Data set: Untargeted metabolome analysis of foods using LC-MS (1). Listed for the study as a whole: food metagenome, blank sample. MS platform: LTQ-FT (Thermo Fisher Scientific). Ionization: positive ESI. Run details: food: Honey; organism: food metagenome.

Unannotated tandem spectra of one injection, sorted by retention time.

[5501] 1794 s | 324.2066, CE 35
<mass_to_charge>268.160 306.133 288.041</mass_to_charge>
<i>1000 213 44</i>

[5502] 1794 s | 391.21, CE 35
<mass_to_charge>373.204 355.282 148.916 279.011 307.222</mass_to_charge>
<i>1000 980 189 95 45</i>

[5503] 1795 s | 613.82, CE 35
<mass_to_charge>595.192 596.428 577.232 434.320 578.362 560.257 451.517 456.928 526.930 452.287</mass_to_charge>
<i>1000 693 441 210 184 170 109 105 105 98</i>

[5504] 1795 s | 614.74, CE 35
<mass_to_charge>596.306 578.402 597.348 502.381 602.039 526.504 453.096 524.220 506.174 551.371</mass_to_charge>
<i>1000 588 385 269 186 163 115 113 109 108</i>

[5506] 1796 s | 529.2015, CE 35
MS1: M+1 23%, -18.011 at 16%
<mass_to_charge>511.254 349.194 367.177 493.275 229.089</mass_to_charge>
<i>1000 148 137 117 57</i>

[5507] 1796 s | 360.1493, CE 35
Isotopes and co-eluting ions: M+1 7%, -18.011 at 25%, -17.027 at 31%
<mass_to_charge>314.213 342.070 324.968 182.121 342.913 324.211 162.888 135.996 288.917 165.063</mass_to_charge>
<i>1000 990 758 232 74 68 61 60 57 46</i>

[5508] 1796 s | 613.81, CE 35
<mass_to_charge>595.215 596.440 549.150 360.411 506.761 434.305 452.366 554.374 570.476 433.127</mass_to_charge>
<i>1000 583 423 375 283 229 211 198 194 176</i>

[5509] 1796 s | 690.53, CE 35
<mass_to_charge>663.344 600.816 654.357 510.357 672.418 576.580 528.321 673.563 480.295 465.250</mass_to_charge>
<i>1000 894 885 758 474 351 318 291 290 192</i>

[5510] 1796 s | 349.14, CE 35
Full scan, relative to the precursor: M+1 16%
<mass_to_charge>331.147 217.053</mass_to_charge>
<i>1000 199</i>

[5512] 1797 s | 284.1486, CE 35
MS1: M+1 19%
<mass_to_charge>266.233</mass_to_charge>
<i>1000</i>

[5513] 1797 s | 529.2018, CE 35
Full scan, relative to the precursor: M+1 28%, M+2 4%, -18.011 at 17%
<mass_to_charge>511.193 493.247 349.127 367.251 229.155</mass_to_charge>
<i>1000 212 132 118 60</i>

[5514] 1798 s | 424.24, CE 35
<mass_to_charge>304.263 406.307 262.234 407.279 305.379 370.294 263.309</mass_to_charge>
<i>1000 912 630 140 124 107 88</i>

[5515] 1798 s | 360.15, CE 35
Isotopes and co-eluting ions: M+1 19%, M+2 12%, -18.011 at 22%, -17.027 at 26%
<mass_to_charge>342.018 314.144 324.961 182.109 324.342 165.053 289.103 135.960</mass_to_charge>
<i>1000 788 361 178 76 68 52 46</i>

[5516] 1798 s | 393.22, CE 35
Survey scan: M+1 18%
<mass_to_charge>375.382 357.160 309.376 374.774 339.033 278.155 248.933 376.386 230.998</mass_to_charge>
<i>1000 642 345 276 101 92 73 65 45</i>

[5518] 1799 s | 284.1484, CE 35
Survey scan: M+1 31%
<mass_to_charge>266.157</mass_to_charge>
<i>1000</i>

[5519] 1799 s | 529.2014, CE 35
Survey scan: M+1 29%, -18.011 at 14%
<mass_to_charge>511.196 367.288 493.319 349.153 205.157 229.117</mass_to_charge>
<i>1000 312 210 207 86 78</i>

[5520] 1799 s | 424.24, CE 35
<mass_to_charge>406.334 304.277 262.212 407.331 263.234 305.303 376.413 370.284</mass_to_charge>
<i>1000 905 612 160 86 86 81 79</i>

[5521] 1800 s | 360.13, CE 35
<mass_to_charge>342.054 314.112 324.847 182.121 296.168 342.929 332.182</mass_to_charge>
<i>1000 856 504 223 56 47 41</i>

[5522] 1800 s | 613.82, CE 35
<mass_to_charge>595.328 596.270 452.335 578.412 589.945 451.478 559.176 577.345 310.084 570.540</mass_to_charge>
<i>1000 661 229 165 116 97 88 85 76 75</i>

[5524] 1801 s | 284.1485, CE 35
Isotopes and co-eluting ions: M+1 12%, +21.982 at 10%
<mass_to_charge>266.131</mass_to_charge>
<i>1000</i>

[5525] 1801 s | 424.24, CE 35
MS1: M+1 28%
<mass_to_charge>304.246 406.296 262.230 407.314 263.275 305.321 370.327 346.324 376.343 415.078</mass_to_charge>
<i>1000 984 725 184 112 85 82 80 71 48</i>

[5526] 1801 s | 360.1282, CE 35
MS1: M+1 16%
<mass_to_charge>342.074 314.134 324.907 182.033 165.001 136.027</mass_to_charge>
<i>1000 882 486 226 62 60</i>

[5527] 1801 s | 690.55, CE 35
<mass_to_charge>672.450 553.293 643.121 492.539 645.561 673.508 662.824 419.971 606.548 611.574</mass_to_charge>
<i>1000 413 395 283 225 217 172 161 152 150</i>

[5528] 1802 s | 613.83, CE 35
<mass_to_charge>595.176 587.071 585.919 470.331 576.957 298.022 451.340 559.480 375.157 452.334</mass_to_charge>
<i>1000 524 394 358 348 338 259 255 171 168</i>

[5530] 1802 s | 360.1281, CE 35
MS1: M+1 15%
<mass_to_charge>342.036 314.205 325.038 181.964 136.056 296.188</mass_to_charge>
<i>1000 791 235 196 44 43</i>

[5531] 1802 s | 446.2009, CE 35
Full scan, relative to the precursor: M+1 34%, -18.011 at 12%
<mass_to_charge>428.207 266.120 284.033</mass_to_charge>
<i>1000 101 63</i>

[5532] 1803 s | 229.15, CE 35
<mass_to_charge>116.013 211.069 86.001</mass_to_charge>
<i>1000 124 49</i>

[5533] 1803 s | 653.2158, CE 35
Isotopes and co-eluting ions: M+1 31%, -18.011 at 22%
<mass_to_charge>635.267 617.289 491.176 634.499 473.288 599.303 616.665 626.030 472.356 539.289</mass_to_charge>
<i>1000 297 205 201 163 126 99 52 45 41</i>

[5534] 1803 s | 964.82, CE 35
<mass_to_charge>928.606 929.287 471.085 824.657</mass_to_charge>
<i>1000 839 746 430</i>

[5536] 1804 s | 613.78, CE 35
<mass_to_charge>595.284 596.254 585.795 523.470 577.305 572.367 452.327 433.085 450.972 559.330</mass_to_charge>
<i>1000 372 210 148 144 143 129 109 99 93</i>
